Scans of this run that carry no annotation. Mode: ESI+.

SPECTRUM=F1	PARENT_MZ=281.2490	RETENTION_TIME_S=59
> 121.0279 : 4
> 122.0310 : 5
> 123.0346 : 5
> 149.0243 : 50
> 150.0259 : 81
> 151.0278 : 100
> 206.0887 : 11
> 207.0906 : 16
> 263.2122 : 4
> 281.2511 : 11

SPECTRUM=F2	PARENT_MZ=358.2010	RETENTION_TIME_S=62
> 183.1137 : 5
> 256.9657 : 7
> 284.2382 : 26
> 285.2406 : 100
> 341.0950 : 25
> 358.2006 : 7

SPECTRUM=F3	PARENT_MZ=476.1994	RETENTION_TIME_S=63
> 207.0291 : 27
> 221.0839 : 65
> 281.0603 : 21
> 295.1025 : 45
> 335.2574 : 49
> 369.1187 : 75
> 441.3220 : 21
> 459.1707 : 62
> 459.2721 : 34
> 476.1947 : 100

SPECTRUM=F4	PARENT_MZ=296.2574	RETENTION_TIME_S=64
> 149.0226 : 100
> 205.0852 : 16
> 279.1594 : 24
> 296.2565 : 26

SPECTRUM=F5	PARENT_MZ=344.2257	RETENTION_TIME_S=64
> 152.0605 : 5
> 174.9978 : 7
> 215.0183 : 6
> 251.0042 : 5
> 291.2726 : 5
> 295.2249 : 11
> 302.1472 : 6
> 309.2454 : 6
> 327.0211 : 7
> 327.0789 : 100

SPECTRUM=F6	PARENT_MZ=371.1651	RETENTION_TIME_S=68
> 59.0621 : 31
> 129.0581 : 4
> 267.0078 : 6
> 268.2608 : 11
> 274.2756 : 5
> 275.2738 : 8
> 328.2672 : 6
> 354.2707 : 10
> 355.0698 : 7
> 371.1622 : 100

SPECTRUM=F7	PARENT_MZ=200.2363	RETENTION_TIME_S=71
> 54.9874 : 5
> 71.9528 : 5
> 98.9746 : 100
> 140.0027 : 17
> 158.9939 : 6
> 159.0322 : 11
> 200.2367 : 91

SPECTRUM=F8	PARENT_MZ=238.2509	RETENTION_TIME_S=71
> 55.0586 : 7
> 84.0847 : 5
> 154.0644 : 5
> 155.0810 : 3
> 182.0884 : 3
> 182.1894 : 3
> 196.1416 : 8
> 221.1457 : 7
> 221.1559 : 5
> 238.2522 : 100

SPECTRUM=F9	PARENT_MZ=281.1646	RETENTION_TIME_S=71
> 121.0274 : 5
> 149.0233 : 55
> 150.0250 : 85
> 151.0275 : 100
> 206.0912 : 5
> 207.0905 : 21
> 263.2357 : 6
> 281.1653 : 28

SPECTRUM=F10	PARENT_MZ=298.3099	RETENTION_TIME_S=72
> 149.0215 : 5
> 150.0264 : 8
> 151.0290 : 7
> 186.2257 : 2
> 207.0941 : 2
> 256.9668 : 2
> 280.2647 : 24
> 281.1707 : 2
> 281.2495 : 4
> 298.3093 : 100

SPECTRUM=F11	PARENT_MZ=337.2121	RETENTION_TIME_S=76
> 59.0626 : 100
> 203.1449 : 5
> 279.0920 : 8
> 296.2368 : 11
> 319.2580 : 7
> 337.2138 : 96

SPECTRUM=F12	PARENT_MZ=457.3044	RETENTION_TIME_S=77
> 59.0625 : 12
> 88.1117 : 2
> 296.2939 : 2
> 337.2112 : 3
> 363.2750 : 1
> 394.3132 : 3
> 399.2371 : 6
> 399.2587 : 3
> 399.2940 : 2
> 457.3076 : 100

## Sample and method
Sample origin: Mus musculus
This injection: treatment: high-fat diet; strain: C57BL/6; time: 16 weeks of age; material: dorsal root ganglia
Project: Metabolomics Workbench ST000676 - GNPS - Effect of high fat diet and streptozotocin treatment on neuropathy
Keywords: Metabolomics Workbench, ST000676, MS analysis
